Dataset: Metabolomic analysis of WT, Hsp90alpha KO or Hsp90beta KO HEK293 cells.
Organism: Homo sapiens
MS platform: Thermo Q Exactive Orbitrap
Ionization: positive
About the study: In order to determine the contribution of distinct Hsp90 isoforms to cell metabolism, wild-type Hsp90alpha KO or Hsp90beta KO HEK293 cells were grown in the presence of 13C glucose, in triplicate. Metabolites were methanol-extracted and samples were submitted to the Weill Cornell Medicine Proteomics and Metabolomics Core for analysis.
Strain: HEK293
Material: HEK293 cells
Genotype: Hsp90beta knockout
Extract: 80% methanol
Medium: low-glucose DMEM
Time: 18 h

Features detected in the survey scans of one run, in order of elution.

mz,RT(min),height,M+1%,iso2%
299.085,14.06,9.3e4,-,-
612.181,14.06,5.5e4,-,-
596.109,14.06,5.3e4,-,-
488.164,14.06,5.2e4,-,-
322.124,14.06,4.7e4,-,-
653.152,14.06,4.0e4,-,-
241.081,14.06,3.5e4,-,-
424.156,14.06,2.8e4,-,-
538.167,14.06,2.7e4,-,-
447.038,14.08,1.6e5,-,-
437.187,14.08,1.1e5,-,-
408.161,14.08,9.4e4,19,-
626.214,14.08,7.8e4,23,-
350.155,14.08,6.4e4,-,-
452.151,14.08,5.1e4,-,-
158.045,14.08,4.4e4,-,-
812.093,14.08,4.3e4,-,-
320.108,14.08,3.0e4,-,-
305.116,14.10,3.8e4,-,-
349.061,14.12,7.7e4,-,-
115.087,14.14,2.0e5,-,-
567.177,14.16,1.9e5,27,12
117.074,14.16,3.1e4,-,-
355.018,14.18,6.6e4,-,-
589.160,14.18,6.2e4,-,-
164.930,14.18,4.1e4,-,-
416.872,14.18,3.9e4,-,-
330.073,14.21,1.3e5,-,-
405.028,14.21,7.8e4,-,-
183.975,14.21,6.2e4,-,-
155.079,14.21,6.1e4,-,-
234.077,14.21,5.3e4,-,-
307.051,14.21,4.0e4,-,-
142.948,14.23,2.2e5,-,-
161.128,14.23,1.4e5,10,-
640.045,14.23,6.2e4,-,-
240.925,14.25,8.2e4,-,-
291.082,14.27,5.9e4,-,-
553.162,14.27,4.1e4,-,-
378.057,14.27,3.7e4,-,-
391.013,14.27,3.0e4,-,-
271.053,14.29,2.7e5,11,-
356.075,14.33,1.9e5,-,-
142.939,14.33,3.3e4,-,-
466.013,14.33,3.1e4,-,-
183.965,14.33,2.7e4,-,-
528.940,14.36,5.0e4,-,-
738.056,14.36,4.8e4,-,-
533.957,14.36,4.3e4,-,-
747.055,14.36,3.4e4,-,-
733.039,14.38,5.9e4,-,-
450.052,14.38,5.4e4,-,-
231.061,14.38,3.0e4,-,-
509.968,14.42,7.6e4,-,-
448.044,14.42,4.9e4,-,-
152.056,14.42,3.5e4,-,-
449.048,14.46,3.1e5,-,-
568.966,14.46,1.1e5,-,-
550.981,14.46,1.0e5,55,-
508.965,14.46,9.8e4,-,-
199.039,14.46,6.5e4,-,-
987.976,14.46,4.5e4,-,-
990.919,14.46,3.6e4,-,-
566.959,14.46,2.9e4,-,-
547.971,14.48,4.0e5,26,26
552.988,14.48,3.0e5,25,18
523.971,14.48,2.3e5,27,-
528.988,14.48,1.6e5,-,-
563.949,14.48,1.3e5,16,29
990.985,14.48,1.2e5,28,27
564.998,14.48,1.0e5,29,30
570.014,14.48,9.3e4,18,-
612.104,14.48,7.9e4,-,-
519.028,14.48,7.7e4,-,-
524.045,14.48,5.8e4,-,-
604.919,14.48,5.8e4,-,-
526.981,14.48,4.7e4,54,-
933.015,14.48,4.2e4,-,-
973.959,14.48,3.8e4,-,-
139.018,14.48,3.7e4,-,-
996.001,14.48,3.4e4,-,-
582.952,14.48,3.4e4,-,-
102.131,14.48,3.3e4,-,-
149.023,14.48,3.2e4,-,-
185.021,14.48,3.1e4,-,-
626.964,14.48,3.1e4,-,-
524.955,14.48,3.1e4,-,-
568.007,14.48,2.9e4,-,-
241.049,14.50,2.7e5,10,-
200.023,14.50,1.0e5,-,-
204.087,14.50,6.6e4,-,-
102.045,14.50,4.2e4,-,-
144.102,14.50,4.0e4,-,-
208.075,14.50,4.0e4,-,-
621.946,14.50,3.8e4,-,-
183.061,14.50,3.3e4,-,-
180.044,14.50,3.2e4,-,-
249.079,14.50,3.2e4,-,-
102.043,14.50,3.1e4,-,-
985.970,14.52,7.2e4,32,-
511.960,14.52,5.7e4,46,-
97.028,14.52,5.0e4,-,-
97.026,14.52,4.2e4,-,-
988.979,14.52,3.7e4,82,-
240.065,14.52,3.2e4,-,-
507.058,14.52,3.0e4,-,-
140.002,14.54,1.4e5,-,-
491.998,14.54,1.3e5,14,-
995.935,14.54,4.7e4,-,-
507.944,14.54,2.8e4,-,-
511.975,14.56,2.9e5,-,-
599.978,14.56,6.7e4,-,-
343.047,14.56,6.3e4,-,-
525.978,14.56,5.7e4,-,-
617.120,14.56,5.0e4,-,-
506.958,14.58,3.6e5,17,-
604.995,14.58,5.9e4,-,-
264.053,14.58,5.2e4,-,-
420.258,14.58,5.0e4,-,-
609.936,14.58,4.6e4,-,-
216.632,14.58,3.0e4,-,-
587.968,14.63,5.3e4,-,-
246.181,14.65,1.2e5,-,-
972.975,14.69,4.8e4,-,-
506.035,14.69,4.3e4,-,-
510.973,14.69,4.2e4,-,-
512.979,14.69,3.2e4,-,-
546.987,14.71,8.7e4,-,-
967.958,14.71,4.7e4,-,-
243.026,14.73,2.9e4,-,-
487.001,14.75,3.4e5,48,-
505.959,14.75,8.7e4,-,-
310.008,14.75,5.8e4,-,-
603.935,14.75,4.6e4,-,-
966.976,14.75,4.3e4,-,-
505.974,14.77,3.0e5,11,14
501.018,14.77,1.0e5,-,-
510.990,14.77,1.0e5,-,-
315.025,14.77,6.2e4,-,-
522.987,14.77,6.1e4,-,-
581.968,14.77,4.3e4,-,-
562.965,14.77,3.7e4,-,-
552.004,14.77,3.7e4,-,-
971.993,14.77,3.0e4,-,-
239.139,14.79,7.6e4,-,-
249.046,14.81,6.6e4,-,-
354.007,14.81,4.1e4,-,-
508.983,14.81,3.4e4,51,-
697.987,14.81,3.3e4,-,-
316.051,14.84,1.8e5,22,26
431.160,14.84,9.9e4,-,-
297.056,14.84,8.2e4,24,24
210.061,14.84,6.3e4,-,-
425.140,14.84,3.8e4,-,-
223.082,14.84,3.4e4,-,-
312.015,14.84,3.1e4,-,-
215.016,14.86,2.8e5,11,25
275.024,14.86,4.9e4,-,-
313.034,14.86,3.8e4,-,-
527.957,14.86,3.8e4,-,-
407.030,14.86,2.9e4,-,-
112.050,14.88,1.2e5,-,-
830.009,14.88,3.4e4,-,-
358.029,14.90,1.4e5,-,-
236.998,14.92,2.0e5,12,20
329.013,14.92,6.7e4,-,-
344.013,14.92,3.9e4,-,-
417.144,14.92,3.7e4,-,-
326.002,14.92,3.4e4,-,-
341.003,14.94,3.1e5,8,-
347.023,14.94,1.9e5,-,-
390.987,14.96,5.0e4,-,-
365.995,14.96,3.6e4,-,-
369.005,14.98,1.4e5,-,-
362.985,14.98,1.1e5,-,-
322.992,14.98,2.9e4,-,-
487.213,15.01,1.9e5,22,-
306.075,15.01,8.3e4,-,-
388.057,15.03,2.9e4,-,-
365.085,15.05,3.0e4,-,-
636.096,15.09,3.7e4,-,-
509.195,15.09,2.8e4,-,-
325.160,15.11,1.1e5,13,-
147.105,15.11,7.0e4,-,-
509.090,15.11,3.7e4,-,-
630.097,15.14,8.6e4,-,-
515.111,15.14,8.1e4,-,-
631.079,15.14,5.0e4,-,-
487.108,15.16,8.4e4,-,-
635.114,15.16,3.2e4,-,-
156.077,15.18,2.6e5,7,-
147.121,15.18,6.3e4,-,-
511.155,15.18,5.5e4,-,-
490.118,15.18,4.6e4,-,-
130.080,15.18,4.6e4,-,-
149.119,15.18,4.0e4,-,-
489.172,15.18,3.4e4,-,-
361.121,15.18,3.4e4,-,-
654.108,15.18,2.9e4,-,-
267.071,15.20,1.2e5,-,-
